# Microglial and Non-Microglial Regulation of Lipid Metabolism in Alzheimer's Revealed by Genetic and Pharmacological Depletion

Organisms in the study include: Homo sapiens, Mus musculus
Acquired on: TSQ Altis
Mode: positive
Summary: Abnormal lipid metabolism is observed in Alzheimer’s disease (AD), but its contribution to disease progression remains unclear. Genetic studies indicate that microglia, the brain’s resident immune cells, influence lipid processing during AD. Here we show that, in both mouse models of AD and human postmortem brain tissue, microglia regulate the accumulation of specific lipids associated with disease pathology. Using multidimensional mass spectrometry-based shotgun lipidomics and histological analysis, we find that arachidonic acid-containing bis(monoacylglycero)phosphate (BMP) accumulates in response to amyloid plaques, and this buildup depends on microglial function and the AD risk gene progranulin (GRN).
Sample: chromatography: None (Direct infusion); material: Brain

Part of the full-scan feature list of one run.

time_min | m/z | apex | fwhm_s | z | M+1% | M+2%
0.23 | 745.9 | 4.2e5 | 11 | - | - | -
0.23 | 943.8 | 4.2e5 | 3 | - | - | -
0.23 | 997.5 | 4.0e5 | 17 | - | - | -
0.23 | 958.6 | 3.9e5 | 25 | - | - | -
0.23 | 672.4 | 3.7e5 | 9 | - | - | -
0.23 | 833.2 | 3.6e5 | 4 | - | - | -
0.23 | 713.4 | 6.2e5 | 11 | - | - | -
0.23 | 831.5 | 5.5e5 | 46 | - | - | -
0.23 | 705.5 | 5.2e5 | 13 | - | - | -
0.23 | 649.1 | 4.9e5 | 8 | - | - | -
0.23 | 639.9 | 4.6e5 | 3 | - | - | -
0.23 | 934.6 | 4.4e5 | 5 | - | - | -
0.23 | 879.9 | 4.1e5 | 3 | - | - | -
0.23 | 718.0 | 4.1e5 | 3 | - | - | -
0.23 | 715.3 | 3.9e5 | 8 | - | - | -
0.23 | 897.9 | 3.8e5 | 3 | - | - | -
0.23 | 621.4 | 3.6e5 | 5 | - | - | -
0.24 | 674.4 | 1.9e6 | 2 | - | - | -
0.24 | 675.4 | 1.6e6 | 3 | - | - | -
0.24 | 573.1 | 7.4e5 | 4 | - | - | -
0.24 | 553.4 | 6.6e5 | 7 | - | - | -
0.24 | 967.7 | 4.3e5 | 8 | - | - | -
0.24 | 941.6 | 3.9e5 | 16 | - | - | -
0.24 | 951.8 | 3.7e5 | 4 | 1 | 68 | -
0.24 | 939.3 | 3.6e5 | 12 | - | - | -
0.25 | 780.1 | 8.2e5 | 5 | - | - | -
0.25 | 822.8 | 4.4e5 | 4 | - | - | -
0.25 | 749.3 | 4.3e5 | 9 | - | - | -
0.25 | 612.5 | 3.9e5 | 3 | - | - | -
0.25 | 996.9 | 3.6e5 | 6 | - | - | -
0.26 | 571.2 | 1.3e6 | 3 | - | - | -
0.26 | 910.3 | 4.9e5 | 15 | - | - | -
0.26 | 543.2 | 4.7e5 | 49 | - | - | -
0.26 | 810.0 | 4.6e5 | 10 | - | - | -
0.26 | 823.7 | 4.5e5 | 6 | - | - | -
0.26 | 597.7 | 4.2e5 | 4 | - | - | -
0.26 | 914.0 | 4.0e5 | 15 | 1 | 77 | -
0.26 | 900.7 | 3.7e5 | 20 | - | - | -
0.26 | 912.5 | 3.7e5 | 5 | - | - | -
0.26 | 867.5 | 3.7e5 | 10 | - | - | -
0.27 | 782.1 | 7.3e5 | 3 | - | - | -
0.27 | 778.9 | 5.9e5 | 4 | - | - | -
0.27 | 508.5 | 4.5e5 | 8 | - | - | -
0.27 | 927.5 | 4.2e5 | 18 | - | - | -
0.27 | 649.6 | 4.1e5 | 5 | - | - | -
0.28 | 647.2 | 4.4e5 | 17 | - | - | -
0.28 | 950.1 | 3.8e5 | 9 | - | - | -
0.28 | 965.4 | 3.5e5 | 12 | - | - | -
0.28 | 760.7 | 5.1e5 | 4 | - | - | -
0.29 | 589.5 | 5.1e5 | 5 | - | - | -
0.29 | 963.4 | 3.4e5 | 16 | - | - | -
0.30 | 710.3 | 5.3e5 | 12 | - | - | -
0.30 | 708.2 | 3.9e5 | 12 | - | - | -
0.30 | 892.5 | 3.7e5 | 3 | - | - | -
0.30 | 850.9 | 3.7e5 | 4 | - | - | -
0.30 | 747.9 | 3.6e5 | 13 | - | - | -
0.30 | 857.0 | 3.5e5 | 8 | - | - | -
0.31 | 675.4 | 1.4e6 | 3 | - | - | -
0.31 | 674.4 | 1.3e6 | 3 | - | - | -
0.31 | 638.9 | 5.1e5 | 13 | - | - | -
0.31 | 784.8 | 4.6e5 | 4 | - | - | -
0.31 | 902.7 | 4.4e5 | 9 | - | - | -
0.31 | 558.8 | 4.1e5 | 9 | - | - | -
0.31 | 632.0 | 3.9e5 | 9 | - | - | -
0.31 | 861.2 | 3.7e5 | 7 | - | - | -
0.31 | 987.3 | 3.6e5 | 12 | - | - | -
0.31 | 892.2 | 3.6e5 | 10 | - | - | -
0.32 | 942.5 | 4.6e5 | 14 | - | - | -
0.32 | 839.0 | 4.5e5 | 11 | - | - | -
0.32 | 653.6 | 4.2e5 | 5 | - | - | -
0.32 | 727.4 | 4.2e5 | 18 | - | - | -
0.32 | 876.9 | 3.9e5 | 7 | - | - | -
0.32 | 709.2 | 3.8e5 | 8 | - | - | -
0.32 | 520.0 | 3.8e5 | 5 | - | - | -
0.32 | 998.5 | 3.7e5 | 17 | - | - | -
0.32 | 720.8 | 3.6e5 | 12 | - | - | -
0.32 | 928.4 | 3.6e5 | 5 | - | - | -
0.33 | 668.7 | 5.2e5 | 6 | - | - | -
0.33 | 690.3 | 4.6e5 | 16 | - | - | -
0.33 | 572.6 | 3.9e5 | 3 | - | - | -
0.33 | 560.0 | 3.8e5 | 3 | - | - | -
0.33 | 578.3 | 3.7e5 | 4 | - | - | -
0.33 | 543.5 | 3.6e5 | 8 | - | - | -
0.33 | 660.6 | 3.5e5 | 3 | - | - | -
0.33 | 653.3 | 6.6e5 | 21 | 1 | 66 | -
0.33 | 632.5 | 5.1e5 | 23 | - | - | -
0.33 | 827.2 | 4.1e5 | 4 | - | - | -
0.33 | 713.6 | 3.9e5 | 6 | - | - | -
0.33 | 903.7 | 3.6e5 | 9 | - | - | -
0.33 | 865.3 | 3.6e5 | 10 | - | - | -
0.33 | 558.3 | 3.5e5 | 16 | - | - | -
0.33 | 576.8 | 3.5e5 | 6 | - | - | -
0.34 | 762.0 | 5.1e5 | 5 | - | - | -
0.34 | 719.0 | 4.4e5 | 12 | - | - | -
0.34 | 973.6 | 3.9e5 | 12 | 1 | 83 | -
0.34 | 537.7 | 3.6e5 | 2 | - | - | -
0.34 | 648.7 | 3.5e5 | 8 | - | - | -
0.35 | 519.1 | 6.5e5 | 31 | - | - | -
0.35 | 822.9 | 4.3e5 | 5 | - | - | -
0.35 | 833.8 | 3.9e5 | 5 | - | - | -
0.35 | 629.2 | 3.8e5 | 17 | - | - | -
0.35 | 587.7 | 3.6e5 | 4 | - | - | -
0.35 | 977.1 | 3.5e5 | 7 | 1 | 79 | -
0.35 | 623.1 | 3.5e5 | 10 | - | - | -
0.35 | 624.3 | 3.5e5 | 4 | - | - | -
0.35 | 586.6 | 3.5e5 | 10 | - | - | -
0.35 | 923.4 | 3.4e5 | 26 | - | - | -
0.36 | 811.0 | 4.6e5 | 4 | - | - | -
0.36 | 664.8 | 4.4e5 | 9 | - | - | -
0.36 | 872.6 | 3.9e5 | 11 | - | - | -
0.36 | 656.4 | 3.7e5 | 43 | - | - | -
0.36 | 856.0 | 3.6e5 | 7 | - | - | -
0.36 | 982.5 | 3.6e5 | 20 | - | - | -
0.36 | 995.6 | 3.5e5 | 9 | - | - | -
0.36 | 715.6 | 3.4e5 | 16 | - | - | -
0.37 | 901.7 | 8.5e5 | 4 | - | - | -
0.37 | 900.3 | 5.1e5 | 9 | - | - | -
0.37 | 951.6 | 4.8e5 | 19 | 1 | 85 | -
0.37 | 590.9 | 4.4e5 | 9 | - | - | -
0.37 | 584.1 | 4.3e5 | 46 | - | - | -
0.37 | 615.4 | 4.1e5 | 7 | - | - | -
0.37 | 600.4 | 3.8e5 | 8 | - | - | -
0.37 | 581.4 | 3.8e5 | 6 | - | - | -
0.37 | 718.1 | 3.6e5 | 10 | - | - | -
0.37 | 570.7 | 3.6e5 | 6 | - | - | -
0.38 | 660.0 | 4.5e5 | 20 | - | - | -
0.38 | 877.3 | 4.3e5 | 11 | - | - | -
0.38 | 830.9 | 4.1e5 | 8 | - | - | -
0.38 | 514.9 | 4.0e5 | 5 | - | - | -
0.38 | 932.8 | 4.0e5 | 8 | - | - | -
0.38 | 908.0 | 3.8e5 | 5 | - | - | -
0.38 | 867.9 | 3.6e5 | 5 | - | - | -
0.38 | 618.3 | 6.0e5 | 2 | - | - | -
0.38 | 650.3 | 5.5e5 | 35 | - | - | -
0.38 | 896.5 | 5.1e5 | 19 | - | - | -
0.38 | 635.4 | 4.1e5 | 18 | - | - | -
0.38 | 646.6 | 3.8e5 | 13 | - | - | -
0.38 | 970.6 | 3.8e5 | 11 | 1 | 93 | -
0.38 | 954.1 | 3.6e5 | 12 | - | - | -
0.38 | 629.9 | 3.6e5 | 29 | - | - | -
0.38 | 579.6 | 3.5e5 | 8 | - | - | -
0.38 | 881.0 | 3.5e5 | 5 | - | - | -
0.38 | 893.4 | 3.4e5 | 10 | - | - | -
0.39 | 721.9 | 5.1e5 | 8 | - | - | -
0.39 | 619.9 | 3.9e5 | 14 | - | - | -
0.39 | 603.9 | 3.6e5 | 12 | - | - | -
0.39 | 903.3 | 3.6e5 | 6 | - | - | -
0.39 | 941.1 | 3.5e5 | 8 | - | - | -
0.40 | 625.2 | 7.5e5 | 12 | - | - | -
0.40 | 642.3 | 6.8e5 | 7 | - | - | -
0.40 | 644.7 | 4.6e5 | 4 | - | - | -
0.40 | 734.2 | 4.1e5 | 5 | - | - | -
0.40 | 528.8 | 4.0e5 | 4 | - | - | -
0.40 | 703.9 | 3.9e5 | 15 | - | - | -
0.40 | 674.1 | 3.8e5 | 18 | - | - | -
0.40 | 552.3 | 3.5e5 | 17 | - | - | -
0.41 | 507.3 | 7.4e5 | 5 | - | - | -
0.41 | 803.3 | 4.8e5 | 9 | - | - | -
0.41 | 961.3 | 4.6e5 | 4 | - | - | -
0.41 | 917.5 | 3.7e5 | 25 | - | - | -
0.42 | 746.1 | 4.9e5 | 4 | - | - | -
0.42 | 617.8 | 4.0e5 | 4 | - | - | -
0.42 | 633.1 | 4.0e5 | 7 | - | - | -
0.42 | 677.2 | 4.0e5 | 4 | - | - | -
0.42 | 623.1 | 3.9e5 | 25 | - | - | -
0.42 | 687.7 | 3.7e5 | 14 | - | - | -
0.42 | 636.7 | 3.6e5 | 7 | - | - | -
0.42 | 969.6 | 3.5e5 | 20 | - | - | -
0.43 | 520.3 | 8.2e5 | 4 | - | - | -
0.43 | 844.5 | 6.6e5 | 11 | - | - | -
0.43 | 521.2 | 6.3e5 | 9 | - | - | -
0.43 | 598.8 | 5.4e5 | 5 | - | - | -
0.43 | 573.8 | 5.0e5 | 3 | - | - | -
0.43 | 663.0 | 4.6e5 | 5 | - | - | -
0.43 | 591.9 | 4.2e5 | 5 | - | - | -
0.43 | 987.7 | 4.0e5 | 278 | - | - | -
0.43 | 854.1 | 3.7e5 | 7 | - | - | -
0.43 | 833.5 | 7.2e5 | 17 | - | - | -
0.43 | 938.3 | 4.1e5 | 14 | - | - | -
0.43 | 646.3 | 3.9e5 | 14 | - | - | -
0.43 | 559.4 | 3.6e5 | 4 | - | - | -
0.43 | 884.2 | 3.6e5 | 3 | - | - | -
0.44 | 596.3 | 1.7e6 | 10 | 1 | 41 | -
0.44 | 754.1 | 7.1e5 | 9 | - | - | -
0.44 | 860.0 | 4.5e5 | 7 | - | - | -
0.44 | 989.8 | 3.9e5 | 14 | - | - | -
0.44 | 836.9 | 3.6e5 | 7 | - | - | -
0.45 | 668.1 | 6.5e5 | 7 | - | - | -
0.45 | 602.2 | 5.7e5 | 12 | - | - | -
0.45 | 708.1 | 5.4e5 | 3 | - | - | -
0.45 | 866.2 | 4.4e5 | 11 | - | - | -
0.45 | 706.3 | 4.2e5 | 21 | - | - | -
0.45 | 906.5 | 4.0e5 | 22 | 1 | 81 | -
0.45 | 690.8 | 3.8e5 | 39 | - | - | -
0.45 | 875.6 | 3.7e5 | 5 | - | - | -
0.45 | 555.4 | 3.6e5 | 8 | - | - | -
0.45 | 957.5 | 3.5e5 | 12 | - | - | -
0.46 | 924.4 | 5.3e5 | 3 | - | - | -
0.46 | 891.1 | 4.4e5 | 6 | - | - | -
0.46 | 638.8 | 4.2e5 | 5 | - | - | -
